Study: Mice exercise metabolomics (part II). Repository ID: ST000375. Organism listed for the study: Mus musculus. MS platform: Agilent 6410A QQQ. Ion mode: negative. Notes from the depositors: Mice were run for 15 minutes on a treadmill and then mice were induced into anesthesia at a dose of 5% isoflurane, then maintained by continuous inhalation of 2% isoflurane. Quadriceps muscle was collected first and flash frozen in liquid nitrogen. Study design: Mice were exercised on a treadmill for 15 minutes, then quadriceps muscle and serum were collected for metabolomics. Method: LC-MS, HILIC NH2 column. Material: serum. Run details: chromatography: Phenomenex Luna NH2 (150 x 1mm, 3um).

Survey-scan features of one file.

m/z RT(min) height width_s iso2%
193.065 26.95 1.2e3 18 -
335.914 26.95 1.2e3 18 -
198.966 26.95 1.2e3 8 -
444.985 26.95 1.2e3 12 -
637.360 26.95 9.8e2 8 -
268.912 26.95 9.5e2 12 -
435.288 26.95 8.0e2 25 -
486.264 26.95 7.8e2 18 -
651.359 26.95 7.5e2 36 -
465.289 26.95 7.2e2 22 -
310.907 26.96 2.1e3 24 -
199.180 26.96 1.7e3 15 -
494.978 26.96 1.4e3 9 -
444.978 26.96 1.2e3 9 -
199.815 26.96 1.1e3 6 -
313.919 26.96 9.6e2 6 -
637.351 26.96 8.6e2 30 -
607.390 26.96 8.1e2 21 -
234.008 26.96 7.7e2 11 -
297.830 26.98 1.9e3 28 -
339.041 26.98 1.5e3 30 -
594.970 26.98 1.4e3 8 -
477.271 26.98 1.4e3 14 54
544.972 26.98 1.3e3 7 -
430.984 26.98 1.2e3 7 -
470.262 26.98 1.2e3 33 -
515.293 26.98 1.1e3 36 -
530.974 26.98 8.4e2 7 -
333.807 26.98 7.7e2 51 -
460.243 26.98 7.3e2 8 -
423.106 26.98 7.0e2 11 -
176.053 27.00 2.2e3 15 -
501.272 27.00 1.5e3 37 -
366.897 27.00 1.4e3 27 -
196.914 27.00 1.4e3 9 -
644.965 27.00 1.3e3 12 -
174.069 27.00 1.3e3 17 -
290.914 27.00 1.1e3 24 -
694.959 27.00 8.8e2 91 -
581.375 27.00 8.8e2 39 -
490.291 27.00 8.2e2 12 -
461.282 27.01 1.5e3 30 -
444.249 27.01 1.3e3 28 -
289.917 27.01 1.1e3 31 -
276.938 27.01 1.0e3 15 -
607.382 27.01 9.8e2 18 -
259.825 27.01 9.7e2 26 -
250.989 27.01 9.1e2 28 -
344.988 27.01 7.3e2 26 -
459.307 27.01 6.9e2 7 -
503.284 27.03 2.2e3 29 46
271.164 27.03 1.7e3 22 -
236.186 27.03 8.9e2 23 -
334.157 27.03 8.4e2 28 -
156.952 27.05 1.1e3 25 -
177.051 27.05 1.0e3 10 -
160.852 27.05 1.0e3 14 -
439.123 27.05 8.9e2 13 -
212.941 27.05 7.3e2 11 -
197.814 27.06 2.1e3 14 -
214.922 27.06 1.9e3 14 -
261.066 27.06 1.7e3 14 -
272.890 27.06 1.0e3 16 -
251.140 27.06 7.6e2 9 -
504.282 27.06 6.9e2 16 -
475.297 27.06 6.9e2 10 -
173.964 27.08 2.1e3 30 -
171.147 27.08 2.0e3 7 -
241.226 27.08 9.9e2 11 -
293.185 27.08 9.0e2 18 -
416.274 27.08 7.9e2 27 -
284.274 27.08 7.2e2 19 -
437.272 27.08 6.9e2 12 -
199.811 27.10 1.2e3 29 -
192.076 27.10 1.0e3 16 -
463.286 27.10 9.5e2 13 -
230.993 27.10 8.0e2 15 -
331.925 27.10 7.4e2 55 -
661.374 27.11 1.0e3 15 -
490.282 27.11 8.7e2 14 -
394.983 27.11 6.9e2 25 -
143.113 27.13 1.4e3 28 -
345.094 27.13 1.1e3 20 -
262.068 27.13 7.9e2 9 -
472.248 27.13 6.9e2 11 -
325.027 27.15 2.0e3 46 -
155.954 27.15 1.4e3 30 -
248.047 27.15 1.1e3 9 -
444.242 27.15 9.9e2 9 -
59.020 27.15 7.9e2 47 -
432.269 27.15 7.5e2 24 -
275.113 27.15 7.3e2 39 -
485.277 27.16 8.1e2 24 -
341.038 27.16 7.4e2 39 -
326.037 27.16 6.8e2 20 -
115.084 27.18 1.7e3 20 -
330.980 27.18 1.1e3 8 -
345.097 27.18 1.0e3 50 -
505.277 27.18 8.6e2 7 -
160.848 27.20 1.0e3 18 -
199.177 27.21 1.3e3 11 -
529.291 27.21 7.5e2 17 -
274.060 27.23 1.1e3 18 -
1040.038 27.23 1.0e3 56 -
313.913 27.23 8.3e2 9 -
390.255 27.23 8.3e2 16 -
439.116 27.23 7.4e2 14 -
129.096 27.23 6.9e2 9 -
280.989 27.25 1.1e3 12 -
463.278 27.25 8.2e2 9 -
352.864 27.25 6.9e2 10 -
193.061 27.26 1.4e3 29 -
332.923 27.26 9.8e2 6 -
501.276 27.26 9.5e2 16 -
327.030 27.26 8.6e2 17 -
253.026 27.28 8.2e2 7 -
330.926 27.30 2.1e3 50 -
248.053 27.30 1.2e3 29 -
505.284 27.30 8.2e2 11 -
276.941 27.30 7.4e2 7 -
339.043 27.31 1.6e3 13 -
366.896 27.31 1.3e3 11 -
199.816 27.31 7.7e2 8 -
211.939 27.33 9.7e2 40 -
261.063 27.35 2.0e3 29 -
274.056 27.35 1.1e3 12 -
268.908 27.35 1.0e3 30 -
260.926 27.35 8.1e2 9 -
195.820 27.36 1.4e3 33 -
121.037 27.36 7.1e2 13 -
192.075 27.38 1.0e3 11 -
513.295 27.38 8.9e2 17 -
274.886 27.38 8.8e2 22 -
197.814 27.40 1.8e3 8 -
174.069 27.40 9.6e2 7 -
335.909 27.40 9.4e2 6 -
283.272 27.41 2.1e3 7 -
208.080 27.41 1.7e3 23 -
209.072 27.41 1.4e3 40 -
280.990 27.41 1.1e3 6 -
299.827 27.41 9.8e2 9 -
177.049 27.41 8.8e2 7 -
332.922 27.43 1.0e3 10 -
330.978 27.43 9.7e2 8 -
208.077 27.45 1.4e3 8 -
501.269 27.45 9.6e2 12 -
129.097 27.45 9.2e2 9 -
327.023 27.45 8.1e2 7 -
115.082 27.46 1.2e3 10 -
661.373 27.46 7.5e2 39 -
517.278 27.46 7.4e2 38 -
449.293 27.46 7.1e2 11 -
474.847 27.46 7.0e2 11 -
285.105 27.48 1.8e3 22 -
162.844 27.48 1.3e3 7 -
272.890 27.50 1.8e3 20 -
334.154 27.50 7.8e2 19 -
982.997 27.51 2.0e3 43 -
174.064 27.51 1.2e3 28 -
1033.987 27.51 8.1e2 6 -
160.846 27.51 7.9e2 5 -
338.898 27.51 6.8e2 9 -
444.991 27.56 7.3e2 6 -
515.291 27.56 7.0e2 16 -
196.915 27.58 1.3e3 9 -
219.856 27.58 8.9e2 5 -
263.064 27.58 7.7e2 6 -
235.192 27.60 2.0e3 9 -
174.966 27.60 1.8e3 9 -
325.031 27.60 1.5e3 7 -
366.896 27.60 1.4e3 16 -
311.919 27.60 1.0e3 14 -
293.186 27.60 8.9e2 12 -
338.903 27.60 7.8e2 37 -
221.851 27.60 7.5e2 16 -
257.933 27.61 1.3e3 18 -
160.852 27.61 8.7e2 12 -
444.246 27.61 7.8e2 18 -
176.055 27.63 2.2e3 16 -
193.064 27.63 1.4e3 9 -
177.047 27.63 1.1e3 14 -
209.077 27.63 1.1e3 12 -
199.179 27.63 1.0e3 6 -
289.919 27.63 9.7e2 11 -
470.257 27.63 8.1e2 11 -
380.985 27.63 7.5e2 12 -
287.919 27.65 2.1e3 13 -
115.085 27.65 1.6e3 16 -
337.910 27.65 1.1e3 19 -
335.913 27.65 1.0e3 8 -
256.245 27.65 9.8e2 7 -
417.080 27.65 9.7e2 34 -
501.267 27.65 7.7e2 6 -
212.943 27.65 7.7e2 14 -
350.864 27.66 6.9e2 16 -
214.921 27.68 1.5e3 6 -
195.039 27.68 8.1e2 7 -
208.080 27.70 1.7e3 16 -
171.148 27.70 1.6e3 16 -
268.162 27.70 8.5e2 10 -
